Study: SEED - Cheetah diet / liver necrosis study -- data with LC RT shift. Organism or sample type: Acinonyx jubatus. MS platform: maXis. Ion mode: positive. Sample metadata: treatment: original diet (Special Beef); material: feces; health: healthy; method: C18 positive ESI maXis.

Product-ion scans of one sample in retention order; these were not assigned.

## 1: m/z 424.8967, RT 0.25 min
#m/z, intensity [%]
292.0085, 10
289.9925, 8
288.9229, 10
285.9930, 6
258.9432, 11
256.9347, 6
245.0828, 12
244.0794, 100
240.9301, 7
226.0708, 11
224.0212, 8
220.9341, 29
206.9549, 8
206.8949, 6
203.0540, 9
188.9470, 8
178.0263, 6
176.0374, 13
174.0459, 8
169.9850, 60
163.0544, 7
162.0511, 84
160.0357, 9
148.0044, 6
134.0179, 17
132.9875, 13
90.9780, 16
80.9489, 6

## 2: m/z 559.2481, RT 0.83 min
#m/z, intensity [%]
478.2209, 5
477.2272, 10
476.2256, 51
431.2081, 6
346.1859, 4
345.1834, 18
344.1812, 100
332.1825, 10
328.1534, 6
247.0822, 6
232.1394, 5
231.1351, 65
227.1060, 11
201.0879, 5
199.1073, 5
197.0943, 5
173.0909, 8
169.0987, 5
157.0491, 8
145.0516, 4
142.0484, 8
139.0398, 6
133.0480, 18
129.0987, 4
127.0397, 12
115.0381, 7
97.0269, 8
86.0615, 4

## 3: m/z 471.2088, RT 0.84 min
#m/z, intensity [%]
322.1396, 7
294.1455, 13
224.0747, 9
223.0714, 100
213.0881, 5
196.0831, 8
195.0768, 56
132.0638, 14

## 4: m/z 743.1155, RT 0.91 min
#m/z, intensity [%]
623.0297, 13
622.0285, 100
122.0958, 14
105.0699, 16

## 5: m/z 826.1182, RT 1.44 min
#m/z, intensity [%]
624.0247, 5
623.0311, 18
622.0278, 100
205.0968, 13
189.0756, 6
188.0702, 36

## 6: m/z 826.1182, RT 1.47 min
#m/z, intensity [%]
624.0264, 8
623.0313, 18
622.0298, 100
205.0968, 12
188.0686, 36

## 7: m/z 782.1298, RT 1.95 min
#m/z, intensity [%]
622.0312, 18
161.1067, 17
145.0845, 13
144.0805, 100

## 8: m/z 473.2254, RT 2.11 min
#m/z, intensity [%]
322.1441, 8
294.1434, 10
224.0731, 8
223.0710, 100
213.0859, 5
196.0790, 7
195.0770, 68
116.0704, 20

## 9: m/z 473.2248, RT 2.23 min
#m/z, intensity [%]
322.1401, 9
294.1448, 14
224.0761, 15
223.0713, 100
196.0796, 10
195.0765, 61
116.0706, 10

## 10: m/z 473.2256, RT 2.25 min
#m/z, intensity [%]
322.1406, 8
294.1446, 9
224.0746, 18
223.0717, 100
196.0793, 7
195.0764, 60
116.0694, 18

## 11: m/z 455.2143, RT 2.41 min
#m/z, intensity [%]
322.1389, 6
294.1442, 10
224.0736, 14
223.0714, 100
196.0795, 7
195.0766, 70
116.0709, 9

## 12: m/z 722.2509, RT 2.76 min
#m/z, intensity [%]
720.2794, 5
719.3715, 4
442.1510, 5
441.1380, 10
310.1029, 9
309.0953, 40
291.0872, 7
286.1479, 5
273.0723, 11
210.0766, 5
207.0662, 9
199.1076, 7
186.0763, 8
185.0855, 4
181.0484, 5
178.0604, 5
177.0544, 100
173.0911, 8
159.0772, 5
138.0600, 8
132.0653, 4
120.0800, 5

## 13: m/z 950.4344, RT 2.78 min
#m/z, intensity [%]
950.4348, 100
947.4969, 4
934.4275, 4
820.4260, 4
819.4030, 10
818.3887, 14
788.3712, 5
787.3748, 15
691.3229, 11
690.3249, 32
655.3383, 10
559.2751, 6
558.2747, 10
514.2474, 5
510.2692, 4
446.2183, 7
262.1273, 8
261.1272, 17
233.1293, 11
232.1362, 4
231.1277, 6
204.0849, 11
173.0899, 6
72.0811, 5

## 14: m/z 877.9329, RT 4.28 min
#m/z, intensity [%]
799.3983, 29
798.4008, 70
781.3643, 18
711.3255, 17
700.3384, 18
699.3275, 48
685.3112, 15
586.2430, 21
569.2261, 16
530.2770, 32
529.2761, 100
512.2548, 16
470.1521, 15
428.1879, 26
416.1421, 22
413.2028, 31
412.1968, 68
410.1774, 17
315.1468, 20
301.1146, 23
284.1401, 66
256.1457, 40
246.1459, 54
229.1167, 32
228.1318, 26
213.1620, 20
159.0915, 25
130.0638, 18

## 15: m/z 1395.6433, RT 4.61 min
#m/z, intensity [%]
458.3706, 4
457.3668, 11
439.3574, 18
421.3469, 7
290.0959, 13
289.0913, 100
229.0708, 39
211.0600, 5
187.0596, 6
169.0492, 30
163.0597, 5
127.0386, 8
109.0290, 9

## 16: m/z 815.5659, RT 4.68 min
#m/z, intensity [%]
374.2774, 9
373.2740, 40
356.2669, 24
355.2637, 100
337.2529, 7

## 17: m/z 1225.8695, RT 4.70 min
#m/z, intensity [%]
818.5844, 5
817.5818, 9
799.5711, 5
392.2884, 6
391.2848, 22
374.2776, 27
373.2741, 100
356.2670, 24
355.2637, 91

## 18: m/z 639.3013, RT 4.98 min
#m/z, intensity [%]
639.3029, 24
603.2794, 8
516.2321, 34
461.2029, 9
445.2256, 9
443.1925, 10
432.1844, 26
431.1839, 54
430.1758, 18
429.1673, 75
413.1712, 21
401.1696, 16
389.2635, 10
372.2570, 10
371.2570, 19
354.2489, 14
353.2466, 41
335.2372, 15
331.1642, 14
329.1493, 16
328.1427, 17
303.1378, 12
302.1663, 15
301.1544, 100
287.1367, 13
271.1447, 9
237.1437, 13
166.0874, 9

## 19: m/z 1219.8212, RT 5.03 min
#m/z, intensity [%]
814.5530, 10
813.5490, 20
409.2846, 5
408.2834, 20
407.2793, 74
391.2769, 4
390.2717, 24
389.2688, 100
372.2620, 16
371.2578, 58
355.2554, 4
354.2518, 19
353.2484, 81
335.2370, 13
271.1686, 7

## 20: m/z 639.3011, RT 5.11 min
#m/z, intensity [%]
538.2542, 11
432.1816, 7
431.1837, 25
429.1617, 5
413.1635, 6
302.1591, 18
301.1544, 100

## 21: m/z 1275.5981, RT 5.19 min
#m/z, intensity [%]
457.3711, 8
439.3540, 15
421.3425, 17
331.1026, 39
271.0795, 14
219.1775, 4
211.0567, 7
170.0534, 8
169.0500, 100
163.0591, 6
141.0175, 4
139.0375, 8
127.0415, 5
110.0320, 6
109.0282, 31

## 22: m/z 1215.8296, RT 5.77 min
#m/z, intensity [%]
827.5311, 11
826.5283, 41
825.5261, 69
824.5073, 7
823.5035, 14
822.5173, 16
821.5181, 46
820.5091, 38
819.5074, 21
805.5186, 7
436.2526, 23
435.2497, 100

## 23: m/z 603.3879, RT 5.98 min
#m/z, intensity [%]
601.3652, 5
567.3733, 5
428.3540, 6
427.3573, 27
247.0949, 4
205.1224, 6
177.0889, 8
175.0762, 5
166.0960, 6
165.0916, 100
165.0548, 5
151.0743, 16

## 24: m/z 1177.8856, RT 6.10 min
#m/z, intensity [%]
786.5963, 14
785.5925, 24
767.5825, 5
376.2931, 9
375.2896, 32
359.2856, 6
358.2827, 50
357.2796, 100
339.2688, 13

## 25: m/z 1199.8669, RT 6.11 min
#m/z, intensity [%]
808.5776, 9
807.5743, 17
433.2932, 11
417.2895, 4
416.2861, 27
415.2827, 100
413.2668, 12

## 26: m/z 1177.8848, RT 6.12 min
#m/z, intensity [%]
786.5962, 11
785.5923, 19
767.5820, 4
376.2929, 7
375.2897, 28
359.2856, 6
358.2826, 46
357.2795, 100
339.2688, 12

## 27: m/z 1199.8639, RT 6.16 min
#m/z, intensity [%]
808.5809, 6
807.5727, 13
433.2921, 10
416.2864, 25
415.2822, 89
414.2696, 28
413.2667, 100

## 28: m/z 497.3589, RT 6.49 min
#m/z, intensity [%]
497.3621, 41
277.2183, 4
245.1906, 4
185.0755, 5
184.0736, 100
86.0954, 7

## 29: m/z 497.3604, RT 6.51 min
#m/z, intensity [%]
497.3610, 52
437.2115, 6
185.0769, 5
184.0736, 100

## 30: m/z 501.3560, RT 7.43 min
#m/z, intensity [%]
501.3546, 100
82.9467, 5
